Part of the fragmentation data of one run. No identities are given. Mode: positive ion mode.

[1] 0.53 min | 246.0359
98.9822	7
149.0152	10
163.0600	9
165.0025	8
170.9920	8
174.0951	9
188.0442	9
192.0628	7
194.9956	7
204.0155	8
222.0306	8
228.0261	7
229.1192	8
246.0340	100

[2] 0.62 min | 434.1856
98.0981	5
111.0521	6
129.1378	6
169.0945	7
191.0611	5
201.0725	19
218.1010	5
232.1149	11
237.0668	7
244.1885	5
246.0409	7
253.8420	7
253.9434	6
272.1457	5
329.0618	6
330.1059	6
354.0723	5
367.0527	6
378.9799	8
391.9498	6
423.9473	6
434.1845	100

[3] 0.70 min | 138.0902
93.0693	5
122.0065	7
126.0400	12
138.0890	100

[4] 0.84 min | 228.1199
87.0424	4
89.0478	3
91.0563	4
104.0407	10
126.0438	6
137.9587	4
164.0965	4
177.0370	3
181.0310	3
181.1309	5
181.9413	4
192.0901	5
193.0872	8
204.9614	3
207.0610	4
209.0971	4
210.1052	16
211.1095	10
217.2063	7
228.1181	100

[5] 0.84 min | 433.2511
120.9593	11
160.0291	9
196.9752	8
228.1213	100
229.0685	8
229.1364	9
255.7875	8
260.9553	5
291.0317	6
299.0272	7
302.0845	9
316.0247	6
334.9702	9
351.9416	8
355.2354	9
380.4088	12
404.0854	10

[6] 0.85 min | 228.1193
90.9735	3
107.0515	3
113.9347	3
123.9421	3
142.9778	3
145.9286	7
153.0670	5
163.0260	3
169.0498	3
171.0549	3
181.0369	3
182.9009	3
186.9334	2
186.9613	6
192.0895	3
204.9690	4
209.1004	5
210.1006	11
211.1058	4
216.0885	4
217.9384	3
228.1205	100

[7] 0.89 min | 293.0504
136.0542	8
149.0459	8
155.9706	7
163.0232	7
170.1169	9
172.1496	7
176.1057	8
177.0433	23
189.0590	9
203.9949	20
204.9298	12
218.9211	8
221.0816	9
222.0074	25
233.0923	8
240.0042	7
247.0466	52
248.0461	9
249.0393	11
261.0405	9
265.0573	100
278.0593	8

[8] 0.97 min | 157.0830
97.0634	9
114.9588	6
116.9740	7
118.9622	7
128.9477	7
136.0315	16
146.9576	8
157.0811	100

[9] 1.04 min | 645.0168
129.0686	23
226.0854	25
263.0594	32
299.1099	25
378.9734	23
382.0353	36
386.9797	25
392.4466	30
408.9206	30
457.0141	35
473.4149	33
511.6761	23
513.2443	33
553.4051	32
557.5527	24
567.0002	21
584.7828	25
592.7738	25
600.5136	21
642.1186	32
643.2492	31
645.0153	100

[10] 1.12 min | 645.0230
268.0190	34
341.2334	58
420.4169	100
453.0775	36
473.3861	58
477.4395	43
493.4509	30
518.1873	40
535.4542	32
535.6081	58
559.6604	42
565.4350	34
581.0010	47
585.7678	30

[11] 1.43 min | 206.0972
117.0573	4
118.0630	14
132.0810	9
143.0721	3
144.0782	5
146.0591	45
147.0546	3
159.0905	14
168.0551	4
170.0574	5
171.0627	4
188.0698	100
189.0712	7

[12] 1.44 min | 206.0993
118.0649	5
143.0714	5
144.0806	4
145.0859	4
146.0600	38
159.0900	9
188.0692	100
189.0755	15
206.1018	7

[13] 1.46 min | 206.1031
100.9778	3
118.0666	7
132.0779	11
138.9785	4
143.0749	7
144.0774	14
145.0848	8
146.0593	41
147.0636	5
159.0901	11
171.0584	3
188.0682	100
189.0726	15

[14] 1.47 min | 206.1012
106.0262	6
106.0738	4
118.0645	19
132.0818	10
143.0684	6
144.0789	11
146.0588	65
148.0416	4
159.0924	8
161.0701	10
164.0260	4
165.9871	3
170.0579	6
188.0694	100
189.0735	20
196.9243	3

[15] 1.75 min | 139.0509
100.9830	5
104.0298	6
113.0372	6
121.0455	6
125.0285	5
126.0453	49
135.0509	6
136.9616	6
139.0514	100

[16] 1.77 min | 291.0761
117.0728	6
119.0473	5
130.9972	5
133.0146	6
134.8818	6
151.0188	5
159.0183	4
174.1517	5
174.9011	5
177.0427	9
187.0396	12
189.1205	5
193.0120	5
199.0109	5
207.0491	5
221.0646	5
221.9725	6
233.0626	8
245.0946	5
289.0479	10
289.0897	100
291.0785	37

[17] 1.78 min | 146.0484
84.8869	12
91.0225	17
100.0295	18
101.0252	14
104.0289	32
117.0347	18
126.0435	100
133.0156	12
133.0303	26
142.9507	12

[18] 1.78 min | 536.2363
188.9535	3
193.0228	4
261.1279	20
263.1344	3
277.0931	3
279.0815	3
297.0924	100
298.0980	21
399.0709	4
400.9868	4
430.8228	5
501.9046	3
511.4115	5

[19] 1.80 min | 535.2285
146.1348	5
161.0331	5
166.0978	7
193.0687	6
223.1153	4
236.9002	8
250.1962	5
261.1295	30
287.0474	5
293.0685	4
297.0893	100
298.0921	25
299.0898	7
330.8179	5
370.9635	7
410.1660	5
410.5023	6
415.4898	6
453.0206	4
477.1321	5
519.7842	4
533.2093	5

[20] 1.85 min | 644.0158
185.0074	6
215.0439	6
230.9834	5
256.9727	5
279.8292	6
321.9878	5
322.8836	5
327.9924	5
408.8831	5
424.8207	6
430.9846	6
464.9888	5
466.2137	6
477.9393	6
535.1131	7
536.4982	6
538.4174	6
565.2392	6
588.8004	5
622.0395	11
628.2274	5
644.0112	100

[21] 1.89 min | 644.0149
164.0010	6
196.0313	5
245.1211	5
319.2065	5
330.0630	7
359.2535	6
434.0999	5
454.6679	8
529.6064	6
533.8961	5
541.3620	5
564.2331	5
572.1514	5
580.1810	6
590.8683	5
602.0208	9
625.6974	7
640.9947	14
641.2371	7
641.3342	6
641.9926	7
644.0093	100

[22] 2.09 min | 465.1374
133.0873	8
188.0221	6
188.0709	3
189.1531	4
191.9709	3
239.0852	4
243.1133	3
280.9868	5
290.9803	3
302.0408	4
302.9379	4
331.1798	4
339.0703	4
358.6624	4
377.1091	4
394.0154	4
395.4408	5
419.9878	4
429.1516	6
463.0504	4
463.1762	5
465.1358	100

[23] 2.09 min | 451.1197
138.0626	7
151.0378	5
153.1002	10
193.0157	9
223.0765	8
243.8206	7
258.1497	11
265.1820	12
275.0999	10
281.0356	5
295.9853	6
300.1003	10
304.1394	6
315.0727	11
341.2309	7
341.8918	6
344.1704	8
345.0782	8
356.1614	6
365.1835	8
379.1889	6
451.1224	100

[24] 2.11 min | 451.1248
101.0724	7
148.0739	9
175.1076	8
195.0750	12
221.1090	7
227.1774	5
236.0966	5
255.2272	8
267.0128	7
290.1083	8
292.9586	10
321.1151	5
331.1623	5
341.1999	10
356.1422	5
389.7858	9
395.2098	6
404.9142	9
413.7466	6
414.2189	11
449.1338	12
451.1216	100

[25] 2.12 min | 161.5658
79.0495	7
84.9563	6
94.0153	11
100.9892	8
104.0284	8
117.0375	13
119.0033	7
119.0173	9
121.9548	9
125.9641	10
126.0418	31
135.0491	26
139.0507	100
145.0171	31
146.0627	8
147.0208	6
148.0561	10

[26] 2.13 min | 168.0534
84.9585	5
100.0285	2
113.0365	1
114.9670	2
117.0381	2
125.9737	3
126.0409	15
127.0711	1
133.0342	2
138.0325	2
139.0489	21
142.9718	2
143.9919	2
146.0396	4
147.0356	2
148.0126	2
148.0554	9
152.9692	2
153.8913	2
155.0469	2
163.0248	1
168.0533	100

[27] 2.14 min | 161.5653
99.0276	8
100.9907	14
104.0295	9
112.9933	7
113.0349	10
126.0418	42
131.0037	7
135.0487	22
139.0507	100
139.9841	8
145.0159	27

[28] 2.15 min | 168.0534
84.9589	6
86.0176	1
95.0227	1
104.0295	1
113.0357	1
115.9669	1
117.0357	1
119.0008	1
126.0422	13
126.9733	1
133.0350	1
137.0125	1
139.0507	18
139.9818	1
143.9929	1
146.0400	4
148.0555	7
149.0208	1
155.0439	1
157.0344	1
163.0212	2
168.0530	100

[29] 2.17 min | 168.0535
82.9801	1
84.9594	2
87.0818	1
100.0279	1
103.0373	1
104.0264	1
106.0191	1
106.8987	1
117.0381	4
125.0348	2
126.0421	11
132.9809	1
139.0519	11
139.9822	1
140.0500	1
143.9957	1
145.0126	2
146.0397	2
148.0553	6
151.0254	1
163.0229	1
168.0538	100

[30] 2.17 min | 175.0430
95.0266	7
103.0394	3
118.0811	3
126.0436	9
128.9833	5
132.9763	3
133.0115	5
133.0352	6
140.0421	6
145.9813	2
146.0066	2
146.0412	20
151.9389	4
155.0456	22
157.8261	2
159.0283	6
167.9429	5
175.0429	100

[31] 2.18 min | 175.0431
87.0446	3
113.0576	4
115.0726	5
124.0264	4
130.9618	4
133.0341	7
133.9216	4
135.1000	6
139.9483	4
145.9252	3
146.0395	26
155.0425	12
156.9624	5
161.0399	5
170.0513	4
175.0417	100

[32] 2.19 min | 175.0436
107.0212	8
116.0610	5
124.0225	6
126.0456	5
133.0204	11
146.0457	10
147.0808	6
150.0153	5
155.0475	10
161.0516	4
175.0432	100

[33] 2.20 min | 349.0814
115.0086	22
127.9953	29
137.0399	22
172.1389	23
177.0396	24
182.0848	21
188.0774	44
196.9698	22
200.9094	26
222.0693	29
256.9497	51
260.9969	23
270.0378	30
271.0944	23
280.1555	23
282.0434	46
301.0872	21
308.9806	21
309.0970	29
332.6569	30
347.1130	26
347.1617	100

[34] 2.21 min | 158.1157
84.9575	5
88.9898	5
93.0572	6
97.0640	6
106.9905	12
112.1098	7
113.9559	4
116.9777	7
125.0017	6
143.0740	6
145.9426	7
158.1149	100

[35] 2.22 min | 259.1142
115.0505	8
152.0779	9
154.1236	8
189.0500	7
216.0879	7
220.0887	9
222.1415	6
234.9443	9
235.0318	5
240.1235	6
240.2330	6
241.0531	9
249.0686	10
259.1163	100

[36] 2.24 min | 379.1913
104.0539	5
121.0982	6
125.9923	5
159.1161	6
172.0601	6
196.0595	5
227.2141	9
233.0784	6
249.0650	5
251.0769	5
299.1870	7
303.1367	12
313.1969	9
329.1708	6
361.0661	6
361.1439	15
362.1436	6
377.1187	5
377.1463	8
377.1972	15
377.2393	6
379.1926	100

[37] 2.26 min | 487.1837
121.1029	10
130.0674	10
132.0506	7
153.0843	7
189.0430	11
223.1074	9
233.0676	7
296.1112	10
332.0957	8
358.0885	9
363.0373	8
381.1200	9
382.6925	7
393.1363	10
393.2116	100
394.2201	18
395.4405	10
409.1682	17
410.8281	8
430.3871	8
454.8672	10
487.1782	24

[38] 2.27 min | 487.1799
131.0817	11
133.0879	8
136.0715	10
199.1011	12
230.9520	11
241.1073	8
251.0871	10
311.2991	10
375.9919	9
393.2104	100
395.2185	11
396.1548	9
404.9843	13
407.1247	10
409.1913	10
422.0515	9
422.1587	8
423.1959	10
423.2214	14
425.0873	8
485.2252	9
487.1804	91

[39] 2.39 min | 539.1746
99.0786	5
117.0706	4
120.0473	5
229.0580	3
269.1305	4
271.0344	4
274.8997	4
277.1106	5
333.0319	4
336.9707	3
349.1658	4
387.0143	5
388.1028	4
419.2296	12
420.2376	5
454.6529	4
455.7922	5
479.0042	4
520.7237	4
536.2087	3
537.1440	4
539.1763	100

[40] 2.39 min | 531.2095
89.0609	8
131.0582	9
160.0880	10
193.0908	9
200.0545	9
203.0904	8
220.0764	9
250.9041	10
273.1105	8
295.0129	9
307.0466	8
321.1086	8
363.1439	8
405.0827	9
415.4182	7
432.2727	14
436.9785	8
437.2348	100
438.2039	7
438.2389	30
471.1118	9
481.3164	9

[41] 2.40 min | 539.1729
75.0417	5
151.0333	7
212.1031	4
231.7690	4
247.0791	4
250.1147	5
255.0800	5
265.1022	4
270.1712	4
277.0422	4
296.9944	5
303.1423	5
325.8160	4
413.1479	5
419.2224	18
420.1325	4
439.2275	4
473.0942	4
505.3831	4
523.2539	4
537.2061	10
539.1757	100

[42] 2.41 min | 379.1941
319.1351	24
377.1422	100
379.1947	12

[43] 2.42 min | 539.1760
131.0087	5
153.0337	5
161.9884	7
221.1050	5
251.0660	6
306.1914	5
344.0242	6
373.0693	6
377.1329	9
419.2507	7
420.2260	7
431.1232	7
437.2389	6
439.2365	6
441.2555	5
498.4971	7
499.2255	6
504.9938	6
523.2568	10
536.6743	8
537.2083	10
539.1721	100

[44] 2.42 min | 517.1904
95.0779	10
133.0535	8
252.0155	7
265.0754	7
277.1190	11
283.0016	8
287.1367	7
351.1377	9
359.0007	7
368.2182	9
385.2616	9
398.7182	8
401.1455	15
405.1446	9
425.0811	8
437.2318	100
438.2433	37
454.0667	8
460.1238	9
498.2954	11
514.9055	8
515.1917	8

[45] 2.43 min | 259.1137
85.0324	4
111.0457	3
121.0996	3
136.9310	3
146.9556	2
187.0254	3
189.0590	3
195.1449	2
211.0264	2
213.0071	2
215.0536	2
217.0361	2
223.1499	3
230.0378	4
230.2437	3
231.0843	8
231.2213	3
234.0274	3
240.1142	2
241.1685	4
248.9490	2
259.1145	100

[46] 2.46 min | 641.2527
89.0586	13
133.0846	19
156.0112	10
177.1106	10
221.1377	4
271.0315	12
371.2264	100
372.2289	15
373.2327	5

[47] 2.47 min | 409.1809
349.1825	13
407.1877	100
409.1823	53

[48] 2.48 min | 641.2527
89.0587	14
133.0846	17
156.0101	14
177.1110	7
221.1382	3
271.0311	11
371.2270	100
372.2292	15
373.2299	4

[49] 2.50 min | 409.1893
349.1823	11
407.1883	100
409.1911	6

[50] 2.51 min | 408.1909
349.1823	56
350.1858	8
408.1908	100

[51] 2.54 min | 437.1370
87.0472	4
140.0072	4
159.0326	3
177.0161	4
177.0443	10
221.0700	8
233.0690	4
238.0540	3
259.0911	4
336.1525	4
350.1876	5
355.6876	4
357.1527	4
363.1648	4
364.1055	3
379.1254	6
393.1509	3
401.0611	4
406.9883	4
434.2268	4
435.2152	28
437.1334	100

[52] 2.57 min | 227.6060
100.9885	6
126.0424	6
139.0510	20
145.0152	30
148.0566	12
160.0378	6
161.0643	67
163.0258	23
174.0731	9
180.0989	7
181.0411	7
183.0762	57
189.0429	42
190.0425	5
196.0816	8
205.0904	100
206.0904	9
207.0519	48
208.0578	8
208.0988	7
218.0956	6
225.0591	6

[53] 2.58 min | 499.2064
145.0178	4
149.8268	4
163.0280	4
189.0452	8
232.8344	4
233.0684	17
251.0775	16
259.0855	5
277.0999	6
278.1034	8
303.1139	4
321.1207	6
368.1895	3
372.2350	3
409.1706	9
410.1741	5
437.2193	3
453.2008	100
454.2033	24
479.2523	7
497.1902	3
497.2562	32

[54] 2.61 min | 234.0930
117.0372	3
126.0426	15
132.0489	3
139.0525	23
145.0184	6
146.0405	10
148.0615	4
152.0580	3
159.0483	9
161.0634	30
163.0242	4
174.0753	11
181.0608	6
183.0778	37
189.0424	16
190.0501	3
203.0745	7
204.0649	4
205.0914	15
207.0475	5
212.0723	4
234.0930	100

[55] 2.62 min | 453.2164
393.2091	11
451.2145	100
453.2171	5

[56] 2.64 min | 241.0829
115.0077	6
126.0433	5
139.0533	10
145.0195	5
146.0424	11
148.0555	5
159.0496	6
161.0638	13
168.0538	35
177.0400	4
181.0602	17
183.0783	9
186.0956	3
189.1816	4
190.0566	3
203.0754	20
207.0518	6
212.0802	10
214.0768	4
218.0734	6
233.0692	6
241.0825	100

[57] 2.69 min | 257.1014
125.0071	9
138.0335	24
146.0400	8
147.0373	29
152.0576	9
155.0666	8
156.9809	11
160.0433	24
175.1096	8
177.0469	10
179.0006	15
181.0600	43
182.0594	48
189.0443	8
196.0862	13
204.0727	15
205.0115	14
207.0524	13
235.0862	20
248.0348	14
249.0436	19
257.1047	100

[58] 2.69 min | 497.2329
437.2352	11
495.2415	100
497.2357	51

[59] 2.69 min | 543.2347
163.0292	4
187.0300	4
189.0422	14
199.0357	4
207.0544	10
233.0676	17
234.0712	4
251.0804	9
277.0926	9
278.1032	4
303.1120	7
347.1352	3
365.1469	7
453.2025	5
497.1125	4
497.2243	100
498.2325	32
499.2204	6
523.2691	6
540.2739	4
541.2183	5
541.2835	21

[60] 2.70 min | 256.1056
89.0625	3
120.0675	3
127.9600	3
138.0279	8
147.0347	12
148.1484	3
159.0478	8
160.0442	5
161.0639	19
163.0273	8
174.0719	10
177.0431	3
182.0568	4
183.0787	12
189.0421	8
195.0539	6
205.0883	8
207.0531	5
223.0276	5
227.1026	7
251.0737	7
256.1049	100

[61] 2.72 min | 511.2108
393.2101	5
451.2150	14
452.2186	3
509.2198	100
511.2128	14

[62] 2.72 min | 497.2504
437.2357	11
438.2386	3
495.2405	100
497.2432	5

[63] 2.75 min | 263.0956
89.0568	6
98.0118	5
117.0295	4
142.0384	5
146.0401	12
152.0589	6
161.0607	8
168.0524	15
177.0573	8
181.0622	23
183.0746	5
189.0444	6
203.0720	7
205.0914	10
207.0518	6
212.0809	10
225.0892	31
234.0918	12
240.0949	5
247.0476	8
251.0820	7
263.0979	100

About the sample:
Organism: Homo sapiens
MS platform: maXis
Study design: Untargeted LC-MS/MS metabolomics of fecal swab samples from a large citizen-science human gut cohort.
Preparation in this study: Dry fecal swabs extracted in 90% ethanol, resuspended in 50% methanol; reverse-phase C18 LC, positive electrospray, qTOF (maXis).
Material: feces
Extract: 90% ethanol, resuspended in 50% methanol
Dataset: AmericanGut3K dataset
Tags: Fecal
MassIVE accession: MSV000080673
